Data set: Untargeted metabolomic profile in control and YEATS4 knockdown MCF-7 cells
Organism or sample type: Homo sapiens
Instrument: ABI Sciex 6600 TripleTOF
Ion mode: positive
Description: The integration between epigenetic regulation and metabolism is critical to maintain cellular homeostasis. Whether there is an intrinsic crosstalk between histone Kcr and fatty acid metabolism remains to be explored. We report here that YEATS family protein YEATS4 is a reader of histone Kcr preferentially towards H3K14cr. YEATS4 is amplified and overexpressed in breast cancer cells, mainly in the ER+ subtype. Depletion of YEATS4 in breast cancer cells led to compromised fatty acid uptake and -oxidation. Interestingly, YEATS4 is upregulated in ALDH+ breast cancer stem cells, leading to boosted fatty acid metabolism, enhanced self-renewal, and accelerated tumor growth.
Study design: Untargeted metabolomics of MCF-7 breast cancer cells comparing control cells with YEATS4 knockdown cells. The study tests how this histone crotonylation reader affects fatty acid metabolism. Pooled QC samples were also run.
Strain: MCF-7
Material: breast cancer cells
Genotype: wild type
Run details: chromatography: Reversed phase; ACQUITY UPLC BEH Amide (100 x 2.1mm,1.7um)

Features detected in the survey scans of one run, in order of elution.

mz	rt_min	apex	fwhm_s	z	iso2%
801.571	1.17	1.3e3	39	-	-
258.169	1.18	2.9e3	6	1	-
227.183	1.18	1.6e3	21	-	-
355.077	1.19	6.5e3	10	1	7
505.359	1.19	1.5e3	7	-	-
246.251	1.20	4.1e3	6	1	-
244.272	1.20	2.3e3	6	1	-
145.080	1.25	3.1e3	35	-	-
911.675	1.26	1.7e3	30	-	-
296.146	1.27	1.7e3	15	-	-
206.146	1.28	8.0e3	14	-	-
575.526	1.30	2.0e3	14	-	-
300.215	1.30	1.8e3	8	-	-
577.541	1.31	2.3e3	10	1	14
283.185	1.32	3.4e3	19	-	-
803.585	1.32	1.5e3	31	-	-
279.170	1.33	7.4e3	104	1	-
218.219	1.33	2.0e3	8	-	-
852.590	1.33	1.5e3	27	-	-
281.116	1.34	1.7e3	8	-	-
214.260	1.35	2.0e3	6	-	-
359.149	1.35	1.4e3	13	-	-
549.508	1.36	1.7e3	8	1	-
163.128	1.37	2.6e3	14	1	-
272.305	1.37	2.5e3	8	1	-
88.078	1.37	2.1e3	42	-	-
309.150	1.37	1.7e3	21	-	-
547.494	1.37	1.6e3	14	1	-
83.012	1.38	2.7e3	13	-	-
211.115	1.40	3.2e3	10	1	-
170.077	1.40	2.4e3	38	-	-
107.052	1.41	2.3e3	35	-	-
314.103	1.42	2.1e3	7	-	-
890.699	1.44	2.0e3	18	-	-
830.604	1.45	9.4e3	22	1	-
344.241	1.46	3.8e3	20	1	-
327.214	1.46	2.0e3	23	-	-
309.149	1.47	1.9e3	17	-	-
102.057	1.47	1.9e3	7	-	-
860.652	1.48	9.7e3	24	-	-
824.639	1.48	1.4e3	6	-	-
820.619	1.49	6.0e3	20	1	-
147.081	1.49	4.3e3	6	-	-
828.587	1.49	3.2e3	24	-	-
250.102	1.50	1.3e4	15	1	-
557.307	1.50	1.8e3	11	-	-
663.481	1.50	1.4e3	23	-	-
861.655	1.51	5.5e3	24	-	-
818.603	1.51	4.3e3	18	1	-
848.651	1.51	3.0e3	16	1	-
888.683	1.51	2.5e3	26	-	-
272.304	1.51	2.0e3	10	-	-
797.622	1.52	4.5e3	20	-	-
822.634	1.52	4.4e3	22	1	-
158.065	1.52	2.0e3	53	-	-
285.108	1.53	1.9e3	37	-	-
107.063	1.54	6.1e3	9	-	-
258.169	1.54	2.4e3	6	-	-
837.654	1.55	1.1e4	20	1	14
135.059	1.55	6.5e3	9	-	-
385.288	1.55	3.7e3	20	1	-
790.571	1.57	1.1e4	18	1	-
796.618	1.58	9.0e3	17	-	-
388.269	1.58	4.1e3	20	-	-
245.276	1.58	2.6e3	22	-	-
824.647	1.58	1.4e3	6	1	-
792.586	1.60	1.2e4	18	1	-
282.290	1.61	2.7e3	6	-	-
814.665	1.61	2.7e3	18	1	-
300.300	1.61	2.1e3	7	1	-
798.632	1.62	3.9e3	17	1	-
625.545	1.62	3.0e3	17	1	23
300.303	1.62	2.9e3	7	1	-
557.308	1.62	1.9e3	6	-	-
681.542	1.62	1.8e3	13	-	-
802.570	1.63	4.3e3	15	-	-
623.529	1.63	2.8e3	16	1	-
801.654	1.63	1.3e3	13	-	-
74.061	1.64	8.5e3	6	1	-
161.097	1.64	7.0e3	8	1	-
763.544	1.64	4.6e3	13	-	-
813.650	1.64	2.9e3	18	-	-
169.138	1.64	1.3e3	9	-	-
84.046	1.65	4.4e3	10	-	-
800.648	1.66	2.3e3	16	-	-
291.283	1.66	1.6e3	44	-	-
432.296	1.68	4.2e3	12	-	-
597.510	1.68	2.3e3	16	-	-
789.645	1.69	4.9e3	14	-	-
61.041	1.69	3.2e3	5	-	-
202.188	1.70	2.6e3	9	-	-
82.054	1.70	1.3e3	27	-	-
339.302	1.72	5.0e3	20	1	-
122.063	1.72	2.9e3	9	-	-
599.526	1.72	1.3e3	23	1	-
740.552	1.73	1.3e4	22	1	-
246.161	1.73	4.3e3	6	1	-
598.515	1.73	1.6e3	9	-	-
775.634	1.74	5.3e3	17	-	-
712.520	1.74	5.1e3	13	-	-
